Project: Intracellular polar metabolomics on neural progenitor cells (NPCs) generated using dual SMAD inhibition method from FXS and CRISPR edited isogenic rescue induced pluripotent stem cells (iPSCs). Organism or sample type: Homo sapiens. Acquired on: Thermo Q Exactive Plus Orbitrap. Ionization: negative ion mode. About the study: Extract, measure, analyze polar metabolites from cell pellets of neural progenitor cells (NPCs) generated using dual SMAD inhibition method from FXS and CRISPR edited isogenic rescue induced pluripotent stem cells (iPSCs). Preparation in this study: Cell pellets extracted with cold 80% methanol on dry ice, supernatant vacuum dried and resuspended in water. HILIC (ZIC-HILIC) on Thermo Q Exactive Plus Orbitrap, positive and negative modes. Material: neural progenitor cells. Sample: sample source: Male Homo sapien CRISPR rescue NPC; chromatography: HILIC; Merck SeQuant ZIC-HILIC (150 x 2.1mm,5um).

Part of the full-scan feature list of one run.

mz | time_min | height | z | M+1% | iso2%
185.082 | 9.14 | 1.7e5 | - | - | -
110.974 | 9.14 | 1.7e5 | - | - | -
97.039 | 9.14 | 1.6e5 | - | - | -
189.003 | 9.14 | 1.5e5 | - | - | -
150.030 | 9.14 | 1.5e5 | - | - | -
94.982 | 9.14 | 1.4e5 | - | - | -
156.056 | 9.14 | 1.4e5 | - | - | -
183.067 | 9.14 | 1.4e5 | - | - | -
191.057 | 9.14 | 1.4e5 | - | - | -
166.061 | 9.14 | 1.4e5 | - | - | -
177.040 | 9.14 | 1.3e5 | - | - | -
178.061 | 9.14 | 1.3e5 | - | - | -
342.956 | 9.14 | 1.1e5 | - | - | -
390.982 | 9.14 | 1.1e5 | - | - | -
212.094 | 9.14 | 1.1e5 | - | - | -
191.093 | 9.14 | 1.0e5 | - | - | -
176.057 | 9.14 | 9.9e4 | - | - | -
203.093 | 9.14 | 9.6e4 | - | - | -
211.073 | 9.14 | 9.3e4 | - | - | -
204.088 | 9.14 | 9.2e4 | - | - | -
164.082 | 9.14 | 9.0e4 | - | - | -
158.071 | 9.14 | 8.7e4 | - | - | -
182.046 | 9.14 | 8.6e4 | - | - | -
96.044 | 9.14 | 7.9e4 | - | - | -
282.039 | 9.14 | 7.7e4 | - | - | -
361.018 | 9.14 | 7.0e4 | - | - | -
100.003 | 9.14 | 6.9e4 | - | - | -
628.057 | 9.14 | 4.2e5 | 1 | 20 | 5
237.091 | 9.14 | 1.9e5 | - | - | -
484.880 | 9.14 | 1.6e5 | - | - | -
420.934 | 9.14 | 9.2e4 | 1 | 17 | -
617.059 | 9.14 | 6.6e4 | 2 | 62 | -
99.007 | 9.16 | 6.7e5 | - | - | -
209.030 | 9.16 | 6.6e5 | - | - | -
203.067 | 9.16 | 2.5e5 | - | - | -
402.923 | 9.16 | 2.3e5 | 1 | 18 | 9
233.078 | 9.16 | 2.3e5 | - | - | -
106.980 | 9.16 | 2.1e5 | - | - | -
123.019 | 9.16 | 1.7e5 | - | - | -
203.019 | 9.16 | 1.6e5 | - | - | -
164.046 | 9.16 | 1.6e5 | - | - | -
407.902 | 9.16 | 1.4e5 | - | - | -
120.019 | 9.16 | 1.3e5 | - | - | -
133.059 | 9.16 | 1.2e5 | - | - | -
284.974 | 9.16 | 1.1e5 | - | - | -
336.899 | 9.16 | 9.8e4 | - | - | -
189.040 | 9.16 | 9.1e4 | - | - | -
384.913 | 9.16 | 8.9e4 | - | - | -
408.899 | 9.16 | 8.7e4 | - | - | -
215.056 | 9.16 | 7.9e4 | - | - | -
140.045 | 9.16 | 7.8e4 | - | - | -
110.043 | 9.16 | 7.4e4 | - | - | -
179.034 | 9.16 | 7.2e4 | - | - | -
322.045 | 9.16 | 6.8e4 | - | - | -
165.039 | 9.19 | 3.9e5 | - | - | -
122.975 | 9.19 | 2.2e5 | - | - | -
74.992 | 9.19 | 1.5e5 | - | - | -
174.961 | 9.19 | 1.1e5 | - | - | -
136.990 | 9.19 | 8.9e4 | - | - | -
124.039 | 9.21 | 5.6e5 | - | - | -
155.946 | 9.21 | 2.8e5 | - | - | -
94.992 | 9.21 | 1.9e5 | - | - | -
286.912 | 9.21 | 1.8e5 | - | - | -
442.963 | 9.22 | 1.6e5 | 1 | 34 | -
288.909 | 9.22 | 8.1e4 | - | - | -
121.040 | 9.23 | 6.6e5 | - | - | -
80.964 | 9.23 | 5.1e5 | - | - | -
174.954 | 9.23 | 4.3e5 | - | - | -
166.050 | 9.23 | 1.6e5 | - | - | -
194.939 | 9.23 | 1.5e5 | - | - | -
146.024 | 9.23 | 9.6e4 | - | - | -
520.940 | 9.23 | 9.3e4 | 1 | 22 | 16
171.077 | 9.23 | 7.3e4 | - | - | -
370.869 | 9.24 | 9.9e4 | 1 | 36 | 14
292.892 | 9.26 | 4.6e5 | - | - | -
310.902 | 9.26 | 3.2e5 | - | - | -
156.943 | 9.26 | 1.9e5 | - | - | -
233.924 | 9.26 | 1.6e5 | - | - | -
145.007 | 9.26 | 1.1e5 | - | - | -
90.985 | 9.26 | 8.9e4 | - | - | -
120.995 | 9.26 | 8.9e4 | - | - | -
134.041 | 9.26 | 7.4e4 | - | - | -
134.972 | 9.26 | 6.7e4 | - | - | -
293.891 | 9.26 | 8.7e4 | - | - | -
124.006 | 9.28 | 1.6e5 | - | - | -
234.921 | 9.28 | 1.1e5 | - | - | -
123.901 | 9.28 | 1.1e5 | - | - | -
154.050 | 9.28 | 1.0e5 | - | - | -
474.934 | 9.28 | 9.5e4 | - | - | -
101.020 | 9.28 | 8.1e4 | - | - | -
132.867 | 9.28 | 7.8e4 | - | - | -
166.995 | 9.28 | 7.2e4 | - | - | -
328.925 | 9.28 | 6.7e4 | - | - | -
130.035 | 9.28 | 6.6e4 | - | - | -
396.957 | 9.31 | 1.7e5 | 1 | 28 | 8
131.044 | 9.31 | 7.4e4 | - | - | -
94.949 | 9.31 | 6.5e4 | - | - | -
344.976 | 9.33 | 7.4e4 | - | - | -
155.045 | 9.33 | 6.8e4 | - | - | -
150.041 | 9.35 | 6.7e4 | - | - | -
